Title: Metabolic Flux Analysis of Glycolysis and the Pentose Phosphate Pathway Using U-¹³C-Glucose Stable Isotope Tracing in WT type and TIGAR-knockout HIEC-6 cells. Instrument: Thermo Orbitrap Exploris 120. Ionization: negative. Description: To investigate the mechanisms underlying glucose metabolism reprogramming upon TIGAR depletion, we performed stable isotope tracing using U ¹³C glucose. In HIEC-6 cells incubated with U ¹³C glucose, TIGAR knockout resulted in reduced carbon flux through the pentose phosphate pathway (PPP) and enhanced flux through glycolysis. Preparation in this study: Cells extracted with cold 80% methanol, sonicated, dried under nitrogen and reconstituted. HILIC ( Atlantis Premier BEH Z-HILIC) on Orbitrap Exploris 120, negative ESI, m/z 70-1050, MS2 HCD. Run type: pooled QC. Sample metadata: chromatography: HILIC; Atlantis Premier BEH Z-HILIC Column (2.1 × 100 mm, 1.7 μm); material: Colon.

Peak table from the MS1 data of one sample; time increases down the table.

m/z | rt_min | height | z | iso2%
812.5444 | 0.39 | 2.6e5 | - | -
293.2890 | 0.39 | 2.4e5 | - | -
410.1617 | 0.39 | 2.3e5 | - | -
299.3091 | 0.39 | 2.3e5 | - | -
129.0557 | 0.39 | 2.3e5 | - | -
799.5611 | 0.39 | 2.2e5 | - | -
640.4004 | 0.39 | 2.1e5 | - | -
893.6107 | 0.39 | 2.0e5 | - | -
282.2468 | 0.39 | 1.9e5 | - | -
249.1496 | 0.39 | 1.6e6 | 1 | -
299.2017 | 0.39 | 1.4e6 | - | -
844.6074 | 0.39 | 1.3e6 | 1 | -
184.9843 | 0.39 | 1.0e6 | - | -
201.0710 | 0.39 | 8.6e5 | 1 | -
814.5605 | 0.39 | 6.8e5 | 1 | -
353.2099 | 0.39 | 6.1e5 | - | -
748.5285 | 0.39 | 5.4e5 | - | -
193.0870 | 0.39 | 5.4e5 | - | -
794.5342 | 0.39 | 3.8e5 | 1 | -
768.5187 | 0.39 | 3.8e5 | 1 | -
166.0509 | 0.39 | 3.7e5 | - | -
298.1296 | 0.39 | 3.7e5 | - | -
445.1868 | 0.39 | 3.6e5 | - | -
891.5942 | 0.39 | 3.4e5 | - | -
533.4551 | 0.39 | 3.4e5 | - | -
328.1835 | 0.39 | 2.5e5 | - | -
489.2129 | 0.39 | 2.2e5 | - | -
312.1665 | 0.39 | 2.2e5 | - | -
312.2543 | 0.39 | 2.1e5 | - | -
100.9336 | 0.39 | 2.0e5 | - | -
770.5342 | 0.40 | 1.4e6 | 1 | 17
149.0608 | 0.40 | 5.3e5 | - | -
804.5762 | 0.40 | 4.7e5 | 1 | -
788.5231 | 0.40 | 3.6e5 | 1 | -
238.0720 | 0.40 | 3.6e5 | - | -
114.9493 | 0.40 | 3.4e5 | - | -
720.5183 | 0.40 | 3.2e5 | - | -
240.0592 | 0.40 | 3.0e5 | - | -
357.2661 | 0.40 | 2.8e5 | - | -
158.0611 | 0.40 | 2.7e5 | - | -
831.5950 | 0.40 | 2.3e5 | - | -
801.5752 | 0.40 | 2.1e5 | - | -
321.2200 | 0.40 | 2.1e5 | - | -
370.2785 | 0.40 | 1.2e6 | 1 | 23
722.5340 | 0.40 | 8.1e5 | 1 | -
788.5445 | 0.40 | 8.0e5 | 1 | 26
842.5915 | 0.40 | 7.8e5 | 1 | -
152.0353 | 0.40 | 5.9e5 | - | -
277.1446 | 0.40 | 5.9e5 | - | -
722.5129 | 0.40 | 5.1e5 | 1 | -
149.0095 | 0.40 | 4.2e5 | - | -
748.5492 | 0.40 | 3.8e5 | - | -
461.2940 | 0.40 | 3.4e5 | - | -
802.5598 | 0.40 | 3.2e5 | - | -
299.0264 | 0.40 | 3.0e5 | - | -
796.5491 | 0.40 | 2.8e5 | 1 | -
762.5078 | 0.40 | 2.7e5 | 1 | -
747.5164 | 0.40 | 2.6e5 | - | -
697.3916 | 0.40 | 2.5e5 | - | -
786.5291 | 0.40 | 2.3e5 | - | -
343.2278 | 0.40 | 2.1e5 | - | -
411.2390 | 0.40 | 2.0e5 | - | -
119.0170 | 0.40 | 1.9e5 | - | -
606.9300 | 0.40 | 1.9e5 | - | -
774.5452 | 0.40 | 1.9e5 | - | -
666.4506 | 0.41 | 1.6e6 | 1 | -
239.2017 | 0.41 | 1.2e6 | 1 | -
354.2472 | 0.41 | 1.1e6 | 1 | -
165.0409 | 0.41 | 7.8e5 | - | -
249.1861 | 0.41 | 6.9e5 | - | -
356.2629 | 0.41 | 6.9e5 | - | -
357.1496 | 0.41 | 5.8e5 | - | -
764.5439 | 0.41 | 4.1e5 | 1 | 77
309.2048 | 0.41 | 3.7e5 | - | -
749.5323 | 0.41 | 3.4e5 | - | -
323.1688 | 0.41 | 2.8e5 | - | -
300.2051 | 0.41 | 2.7e5 | - | -
252.2051 | 0.41 | 2.5e5 | - | -
283.2279 | 0.41 | 2.4e5 | - | -
742.5392 | 0.41 | 2.4e5 | - | -
208.0728 | 0.41 | 2.3e5 | - | -
474.2344 | 0.41 | 2.3e5 | - | -
113.0608 | 0.41 | 1.9e5 | - | -
342.2471 | 0.41 | 1.7e6 | 1 | -
299.2592 | 0.41 | 1.2e6 | - | -
237.1860 | 0.41 | 1.0e6 | 1 | -
251.2016 | 0.41 | 7.9e5 | - | -
295.2280 | 0.41 | 7.7e5 | - | -
762.5290 | 0.41 | 6.5e5 | 1 | 82
283.1105 | 0.41 | 6.1e5 | - | -
664.4349 | 0.41 | 3.0e5 | - | -
349.1445 | 0.41 | 2.5e5 | - | -
433.3319 | 0.41 | 2.2e5 | - | -
692.4661 | 0.41 | 2.1e5 | - | -
328.2314 | 0.42 | 1.1e6 | 1 | -
690.4503 | 0.42 | 7.1e5 | 1 | -
746.5129 | 0.42 | 5.5e5 | - | -
309.1531 | 0.42 | 2.7e5 | - | -
273.1859 | 0.42 | 2.2e5 | - | -
319.2278 | 0.42 | 3.0e5 | - | -
